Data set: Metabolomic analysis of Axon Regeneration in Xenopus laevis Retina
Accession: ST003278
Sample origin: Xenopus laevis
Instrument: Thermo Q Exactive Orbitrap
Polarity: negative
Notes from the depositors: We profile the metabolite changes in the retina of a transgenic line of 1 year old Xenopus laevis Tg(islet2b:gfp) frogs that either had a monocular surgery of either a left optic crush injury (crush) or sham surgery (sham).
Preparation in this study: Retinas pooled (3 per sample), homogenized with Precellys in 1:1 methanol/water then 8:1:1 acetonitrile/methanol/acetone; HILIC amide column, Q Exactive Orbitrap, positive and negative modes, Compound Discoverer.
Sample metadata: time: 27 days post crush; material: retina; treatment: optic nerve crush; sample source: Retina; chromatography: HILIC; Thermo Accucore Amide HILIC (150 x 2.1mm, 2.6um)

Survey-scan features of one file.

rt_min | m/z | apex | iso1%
8.28 | 134.8650 | 1.2e4 | -
8.28 | 180.8990 | 9.8e3 | -
8.28 | 170.9435 | 9.5e3 | -
8.28 | 136.8621 | 8.8e3 | -
8.28 | 189.9310 | 8.2e3 | -
8.28 | 166.8324 | 7.9e3 | -
8.28 | 258.9160 | 6.4e3 | -
8.28 | 126.8800 | 5.7e3 | -
8.28 | 146.9377 | 5.5e3 | -
8.28 | 248.8871 | 5.4e3 | -
8.28 | 204.9437 | 5.1e3 | -
8.28 | 172.9405 | 4.7e3 | -
8.28 | 127.0002 | 4.1e3 | -
8.28 | 182.8961 | 3.8e3 | -
8.28 | 129.9748 | 3.7e3 | -
8.28 | 384.9357 | 3.7e3 | -
8.28 | 128.8770 | 3.2e3 | -
8.28 | 264.9346 | 3.2e3 | -
8.28 | 124.0063 | 3.1e3 | -
8.28 | 257.9191 | 3.0e3 | -
8.28 | 169.8732 | 2.8e3 | -
8.28 | 136.8610 | 2.8e3 | -
8.28 | 119.0339 | 2.3e3 | -
8.28 | 256.0496 | 2.1e3 | -
8.28 | 159.8443 | 2.0e3 | -
8.28 | 230.8998 | 1.9e3 | -
8.28 | 188.9325 | 1.9e3 | -
8.30 | 180.9724 | 3.3e4 | -
8.30 | 128.9585 | 1.0e4 | -
8.30 | 174.9554 | 8.5e3 | -
8.30 | 210.0613 | 8.2e3 | -
8.30 | 238.9316 | 7.0e3 | -
8.30 | 316.9481 | 6.8e3 | -
8.35 | 82.9528 | 6.2e3 | -
8.37 | 180.9724 | 3.8e4 | -
8.37 | 80.9736 | 2.2e4 | -
8.37 | 132.8668 | 1.9e4 | -
8.37 | 248.9605 | 1.8e4 | -
8.37 | 170.9435 | 1.2e4 | -
8.37 | 174.9554 | 6.7e3 | -
8.37 | 210.0614 | 6.7e3 | -
8.37 | 306.9193 | 2.6e3 | -
8.37 | 332.9221 | 1.9e3 | -
8.44 | 82.9706 | 1.3e4 | -
8.44 | 190.9279 | 9.2e3 | -
8.44 | 92.0058 | 7.9e3 | -
8.53 | 128.9584 | 6.1e3 | -
8.54 | 248.9605 | 1.6e4 | -
8.54 | 170.9435 | 8.9e3 | -
8.54 | 316.9480 | 6.6e3 | -
8.54 | 174.9554 | 5.7e3 | -
8.54 | 127.0002 | 5.3e3 | -
8.54 | 384.9356 | 3.8e3 | -
8.56 | 180.9724 | 3.5e4 | 4
8.56 | 172.0873 | 3.4e4 | 15
8.56 | 102.9556 | 3.1e4 | -
8.56 | 208.0643 | 2.2e4 | -
8.56 | 190.9279 | 2.1e4 | -
8.56 | 92.0058 | 1.9e4 | -
8.56 | 82.9528 | 1.5e4 | -
8.56 | 134.8638 | 1.2e4 | -
8.56 | 92.9268 | 9.1e3 | -
8.56 | 89.0231 | 7.8e3 | -
8.56 | 93.0067 | 6.6e3 | -
8.56 | 238.9316 | 6.6e3 | -
8.56 | 258.9160 | 6.1e3 | -
8.56 | 96.9589 | 5.3e3 | -
8.56 | 189.9310 | 5.2e3 | -
8.56 | 94.9238 | 5.2e3 | -
8.56 | 163.8387 | 5.0e3 | -
8.56 | 84.9499 | 4.7e3 | -
8.56 | 137.0081 | 4.6e3 | -
8.56 | 172.9405 | 4.4e3 | -
8.56 | 235.0835 | 4.1e3 | -
8.56 | 160.9146 | 3.5e3 | -
8.56 | 158.9902 | 3.4e3 | -
8.56 | 119.0339 | 3.3e3 | -
8.56 | 228.9026 | 3.1e3 | -
8.56 | 105.9592 | 2.6e3 | -
8.56 | 332.9221 | 2.5e3 | -
8.56 | 194.9882 | 2.5e3 | -
8.56 | 170.8325 | 2.4e3 | -
8.56 | 210.9312 | 2.3e3 | -
8.56 | 192.9283 | 2.2e3 | -
8.56 | 179.9020 | 2.2e3 | -
8.56 | 240.9286 | 2.1e3 | -
8.56 | 135.0289 | 1.9e3 | -
8.56 | 87.7110 | 1.9e3 | -
8.60 | 172.8671 | 1.1e4 | -
8.60 | 789.3908 | 2.1e3 | -
8.61 | 132.8668 | 2.3e4 | -
8.61 | 170.8701 | 1.9e4 | -
8.61 | 134.8645 | 1.1e4 | -
8.61 | 158.8458 | 9.8e3 | -
8.61 | 180.8990 | 8.6e3 | -
8.61 | 210.0614 | 6.6e3 | -
8.61 | 204.9436 | 5.6e3 | -
8.61 | 218.0932 | 5.6e3 | -
8.61 | 166.8324 | 4.9e3 | -
8.61 | 196.9465 | 3.8e3 | -
8.61 | 248.8871 | 3.5e3 | -
8.61 | 184.8858 | 3.4e3 | -
8.61 | 146.9377 | 3.0e3 | -
8.61 | 182.8960 | 2.8e3 | -
8.61 | 124.0063 | 2.7e3 | -
8.61 | 169.8732 | 2.5e3 | -
8.61 | 421.2268 | 2.3e3 | -
8.61 | 256.0495 | 2.1e3 | -
8.61 | 187.8604 | 2.1e3 | -
8.61 | 189.8575 | 1.8e3 | -
8.67 | 82.9706 | 2.2e4 | -
8.67 | 105.0181 | 2.0e4 | -
8.67 | 264.9347 | 3.1e3 | -
8.67 | 209.0676 | 2.8e3 | -
8.82 | 132.8668 | 1.2e4 | -
8.84 | 105.0181 | 7.1e3 | -
8.86 | 158.9902 | 1.9e3 | -
8.88 | 172.0873 | 4.0e4 | 7
8.88 | 180.9724 | 3.4e4 | -
8.88 | 102.9556 | 2.2e4 | -
8.88 | 208.0643 | 2.1e4 | -
8.88 | 190.9279 | 1.8e4 | -
8.88 | 82.9706 | 1.8e4 | -
8.88 | 248.9605 | 1.8e4 | -
8.88 | 170.8701 | 1.7e4 | -
8.88 | 128.9585 | 1.0e4 | -
8.88 | 172.8671 | 9.7e3 | -
8.88 | 180.8990 | 7.9e3 | -
8.88 | 238.9315 | 7.1e3 | -
8.88 | 174.9554 | 7.0e3 | -
8.88 | 316.9481 | 6.9e3 | -
8.88 | 208.9342 | 6.8e3 | -
8.88 | 127.0002 | 6.4e3 | -
8.88 | 258.9160 | 6.4e3 | -
8.88 | 158.9777 | 6.2e3 | -
8.88 | 210.0613 | 6.2e3 | -
8.88 | 189.9310 | 5.1e3 | -
8.88 | 119.0339 | 5.1e3 | -
8.88 | 166.8324 | 4.6e3 | -
8.88 | 89.0231 | 4.5e3 | -
8.88 | 172.9405 | 4.2e3 | -
8.88 | 235.0835 | 3.9e3 | -
8.88 | 264.9345 | 3.4e3 | -
8.88 | 194.9881 | 3.0e3 | -
8.88 | 179.9021 | 2.7e3 | -
8.88 | 210.9312 | 2.6e3 | -
8.88 | 262.9762 | 2.5e3 | -
8.88 | 172.9934 | 1.8e3 | -
8.98 | 164.8353 | 1.4e4 | -
8.98 | 134.8638 | 4.1e3 | -
9.10 | 102.9554 | 2.3e3 | -
9.12 | 180.9724 | 3.3e4 | -
9.12 | 172.0873 | 2.6e4 | -
9.12 | 248.9605 | 1.3e4 | -
9.12 | 208.0642 | 1.3e4 | -
9.12 | 119.0338 | 5.9e3 | -
9.12 | 262.9763 | 3.4e3 | -
9.12 | 384.9357 | 3.3e3 | -
9.14 | 82.9706 | 2.0e4 | -
9.14 | 82.9528 | 8.9e3 | -
9.14 | 92.9268 | 5.3e3 | -
9.14 | 104.9527 | 5.2e3 | -
9.21 | 208.9342 | 1.0e4 | -
9.21 | 210.9313 | 5.0e3 | -
9.22 | 80.9736 | 3.6e4 | -
9.22 | 82.9706 | 1.1e4 | -
9.22 | 180.8988 | 3.3e3 | -
9.26 | 132.8668 | 2.0e4 | -
9.26 | 134.8639 | 1.3e4 | -
9.26 | 161.8416 | 5.9e3 | -
9.26 | 184.8859 | 4.2e3 | -
9.26 | 126.8800 | 3.5e3 | -
9.26 | 170.8325 | 2.9e3 | -
9.26 | 203.9468 | 2.8e3 | -
9.26 | 159.9785 | 2.4e3 | -
9.26 | 209.0677 | 2.0e3 | -
9.31 | 180.9724 | 2.9e4 | -
9.31 | 248.9605 | 1.4e4 | -
9.31 | 172.8671 | 1.2e4 | -
9.31 | 170.9435 | 7.6e3 | -
9.31 | 204.9437 | 7.1e3 | -
9.31 | 136.8621 | 5.3e3 | -
9.31 | 172.9935 | 5.2e3 | -
9.31 | 258.9160 | 5.2e3 | -
9.31 | 316.9481 | 4.9e3 | -
9.31 | 166.8324 | 4.8e3 | -
9.31 | 163.8387 | 3.9e3 | -
9.31 | 146.9377 | 3.8e3 | -
9.31 | 194.9882 | 3.5e3 | -
9.31 | 196.9465 | 3.4e3 | -
9.31 | 330.9638 | 2.8e3 | -
9.31 | 182.8961 | 2.8e3 | -
9.31 | 262.9762 | 2.8e3 | -
9.31 | 186.8829 | 2.5e3 | -
9.31 | 326.9036 | 2.3e3 | -
9.31 | 179.9021 | 2.1e3 | -
9.31 | 188.9711 | 2.0e3 | -
9.31 | 192.9283 | 2.0e3 | -
9.31 | 240.9816 | 2.0e3 | -
9.31 | 216.9369 | 1.9e3 | -
9.33 | 172.0873 | 3.6e4 | 11
9.33 | 82.9706 | 2.0e4 | -
9.33 | 102.9556 | 2.0e4 | -
9.33 | 190.9279 | 1.9e4 | -
9.33 | 170.8701 | 1.8e4 | -
9.33 | 208.0643 | 1.8e4 | -
9.33 | 158.9777 | 1.4e4 | -
9.33 | 158.8458 | 1.2e4 | -
9.33 | 82.9529 | 1.1e4 | -
9.33 | 134.8638 | 1.0e4 | -
9.33 | 128.9585 | 8.7e3 | -
9.33 | 127.0002 | 7.4e3 | -
9.33 | 119.0339 | 6.9e3 | -
9.33 | 174.9554 | 6.0e3 | -
9.33 | 210.0614 | 5.3e3 | -
9.33 | 104.9527 | 5.3e3 | -
9.33 | 226.9658 | 5.3e3 | -
9.33 | 92.9268 | 4.9e3 | -
9.33 | 218.0932 | 4.7e3 | -
9.33 | 89.0231 | 4.0e3 | -
9.33 | 421.2270 | 3.6e3 | -
9.33 | 94.9238 | 3.1e3 | -
9.33 | 129.9747 | 2.9e3 | -
9.33 | 248.8871 | 2.8e3 | -
9.33 | 242.9434 | 2.6e3 | -
9.35 | 105.0181 | 2.2e4 | -
9.45 | 172.0873 | 4.1e4 | 11
9.45 | 180.9724 | 3.0e4 | -
9.45 | 158.9777 | 2.5e4 | -
9.45 | 190.9278 | 1.6e4 | -
9.45 | 170.8700 | 1.5e4 | -
9.45 | 248.9605 | 1.3e4 | -
9.45 | 174.9554 | 9.8e3 | -
9.45 | 134.8638 | 9.7e3 | -
9.45 | 128.9585 | 9.5e3 | -
9.45 | 172.9935 | 8.2e3 | -
9.45 | 170.9435 | 8.0e3 | -
9.45 | 208.9342 | 6.5e3 | -
9.45 | 105.0181 | 6.5e3 | -
9.45 | 316.9480 | 5.1e3 | -
9.45 | 164.9265 | 2.5e3 | -
9.45 | 212.9788 | 1.8e3 | -
9.47 | 132.8668 | 2.4e4 | -
9.47 | 208.0643 | 2.2e4 | 11
9.47 | 172.8671 | 1.6e4 | -
9.47 | 134.8642 | 1.5e4 | -
9.47 | 158.8459 | 1.4e4 | -
9.47 | 82.9706 | 1.1e4 | -
9.47 | 204.9437 | 1.1e4 | -
9.47 | 180.8990 | 9.9e3 | -
9.47 | 258.9160 | 8.9e3 | -
9.47 | 166.8324 | 8.2e3 | -
9.47 | 226.9657 | 6.9e3 | -
9.47 | 184.8859 | 6.7e3 | -
9.47 | 82.9528 | 6.5e3 | -
9.47 | 104.9527 | 5.6e3 | -
9.47 | 189.9310 | 5.4e3 | -
9.47 | 136.8621 | 4.7e3 | -
9.47 | 148.9488 | 4.6e3 | -
9.47 | 421.2270 | 4.6e3 | -
9.47 | 238.9316 | 4.4e3 | -
9.47 | 129.9747 | 3.7e3 | -
9.47 | 182.8960 | 3.7e3 | -
9.47 | 248.8870 | 3.4e3 | -
9.47 | 168.8354 | 3.3e3 | -
9.47 | 89.0231 | 3.3e3 | -
9.47 | 172.9406 | 3.3e3 | -
9.47 | 119.9459 | 3.1e3 | -
9.47 | 140.9851 | 2.9e3 | -
9.47 | 262.9763 | 2.9e3 | -
9.47 | 196.9465 | 2.7e3 | -
9.47 | 188.9712 | 2.7e3 | -
9.47 | 170.8325 | 2.5e3 | -
9.47 | 192.9283 | 2.5e3 | -
9.47 | 164.9467 | 2.5e3 | -
9.47 | 130.9563 | 2.2e3 | -
9.47 | 216.9369 | 2.1e3 | -
9.52 | 80.9736 | 3.9e4 | -
9.52 | 105.0181 | 2.8e4 | -
9.52 | 119.0338 | 9.8e3 | -
9.52 | 92.0058 | 9.6e3 | -
9.52 | 93.0067 | 4.0e3 | -
9.52 | 92.9268 | 3.5e3 | -
9.63 | 164.8353 | 3.5e4 | -
9.63 | 180.9724 | 2.6e4 | -
9.63 | 92.0058 | 2.1e4 | -
9.63 | 208.0643 | 2.0e4 | -
9.63 | 190.9279 | 1.8e4 | -
9.63 | 170.8701 | 1.6e4 | -
9.63 | 158.9777 | 1.4e4 | -
9.63 | 82.9528 | 1.3e4 | -
9.63 | 119.0339 | 1.1e4 | -
9.63 | 248.9605 | 1.1e4 | -
9.63 | 134.8638 | 8.8e3 | -
9.63 | 172.8671 | 7.8e3 | -
9.63 | 93.0067 | 7.7e3 | -
9.63 | 128.9585 | 7.4e3 | -
9.63 | 170.9435 | 7.2e3 | -
9.63 | 204.9437 | 6.7e3 | -
9.63 | 127.0002 | 6.6e3 | -
9.63 | 180.8990 | 6.6e3 | -
9.63 | 210.0613 | 6.6e3 | -
9.63 | 174.9554 | 6.2e3 | -
9.63 | 89.0231 | 6.0e3 | -
9.63 | 226.9657 | 5.3e3 | -
9.63 | 94.9238 | 5.0e3 | -
9.63 | 258.9159 | 4.8e3 | -
9.63 | 94.9893 | 4.1e3 | -
9.63 | 105.9592 | 4.0e3 | -
9.63 | 140.9851 | 4.0e3 | -
9.63 | 194.9881 | 3.8e3 | -
9.63 | 196.9465 | 3.4e3 | -
9.63 | 316.9480 | 3.4e3 | -
9.63 | 235.0835 | 3.4e3 | -
9.63 | 96.9589 | 3.0e3 | -
9.63 | 248.8870 | 2.7e3 | -
9.63 | 158.9902 | 2.5e3 | -
9.63 | 107.9926 | 2.3e3 | -
9.63 | 114.9887 | 1.9e3 | -
9.64 | 134.8650 | 6.1e3 | -
9.64 | 92.9268 | 5.5e3 | -
9.64 | 218.0932 | 4.2e3 | -
9.64 | 189.9309 | 3.8e3 | -
9.64 | 137.0081 | 3.6e3 | -
9.64 | 173.0906 | 3.3e3 | -
9.64 | 172.9405 | 2.3e3 | -
9.64 | 119.9458 | 2.2e3 | -
9.70 | 148.9488 | 2.8e3 | -
9.70 | 146.9377 | 2.7e3 | -
9.70 | 126.8799 | 2.4e3 | -
9.77 | 80.9736 | 2.1e4 | -
9.77 | 92.0058 | 4.4e3 | -
9.87 | 160.8411 | 2.1e4 | -
9.87 | 102.9555 | 5.6e3 | -
9.91 | 180.9724 | 2.6e4 | -
9.91 | 80.9736 | 2.4e4 | -
9.91 | 132.8668 | 1.7e4 | -
9.91 | 248.9605 | 1.2e4 | -
9.91 | 82.9706 | 8.3e3 | -
9.91 | 92.0058 | 7.2e3 | -
9.91 | 82.9528 | 5.4e3 | -
9.91 | 316.9481 | 5.3e3 | -
9.91 | 226.9657 | 5.0e3 | -
9.91 | 262.9762 | 3.6e3 | -
9.91 | 129.9747 | 2.7e3 | -
9.91 | 93.0067 | 2.7e3 | -
9.91 | 96.9589 | 2.3e3 | -
9.92 | 172.0873 | 4.0e4 | -
9.92 | 190.9279 | 2.5e4 | -
9.92 | 105.0181 | 2.2e4 | -
9.92 | 170.8701 | 2.0e4 | -
9.92 | 208.0643 | 2.0e4 | -
9.92 | 174.9554 | 1.5e4 | -
9.92 | 158.9777 | 1.4e4 | -
9.92 | 134.8638 | 1.3e4 | -
9.92 | 172.8672 | 1.2e4 | -
9.92 | 204.9437 | 1.2e4 | -
9.92 | 180.8990 | 1.1e4 | -
9.92 | 128.9585 | 1.1e4 | -
9.92 | 127.0002 | 1.0e4 | -
9.92 | 158.8459 | 1.0e4 | -
9.92 | 119.0339 | 9.9e3 | -
9.92 | 170.9435 | 7.0e3 | -
9.92 | 188.9711 | 6.8e3 | -
9.92 | 258.9160 | 6.1e3 | -
9.92 | 218.0932 | 5.5e3 | -
9.92 | 172.9935 | 5.5e3 | -
9.92 | 166.8324 | 5.2e3 | -
9.92 | 421.2269 | 4.3e3 | 23
9.92 | 272.9318 | 4.2e3 | -
9.92 | 186.8830 | 3.8e3 | -
9.92 | 113.9878 | 3.2e3 | -
9.92 | 148.9488 | 2.7e3 | -
9.92 | 105.9592 | 2.4e3 | -
9.92 | 244.9853 | 2.2e3 | -
9.92 | 384.9358 | 2.2e3 | -
9.92 | 206.9441 | 2.2e3 | -
9.92 | 119.9459 | 2.1e3 | -
9.92 | 169.8732 | 1.9e3 | -
9.96 | 210.9313 | 2.1e3 | -
9.96 | 172.9406 | 2.0e3 | -
9.97 | 208.9342 | 6.8e3 | -
10.06 | 136.9088 | 2.0e3 | -
10.06 | 344.9793 | 1.9e3 | -
10.08 | 80.9736 | 4.2e4 | -
10.08 | 105.0181 | 3.4e4 | -
10.08 | 180.9724 | 2.9e4 | 4
10.08 | 190.9279 | 1.9e4 | -
10.08 | 132.8668 | 1.8e4 | -
10.08 | 208.0643 | 1.5e4 | 15
10.08 | 127.0002 | 1.1e4 | -
10.08 | 82.9528 | 8.8e3 | -
10.08 | 128.9585 | 8.1e3 | -
10.08 | 170.9435 | 6.0e3 | -
10.08 | 104.9527 | 5.0e3 | -
10.08 | 235.0835 | 4.6e3 | -
10.08 | 218.0932 | 4.5e3 | -
10.08 | 194.9881 | 4.1e3 | -
10.08 | 262.9763 | 3.8e3 | -
10.08 | 173.0906 | 3.7e3 | -
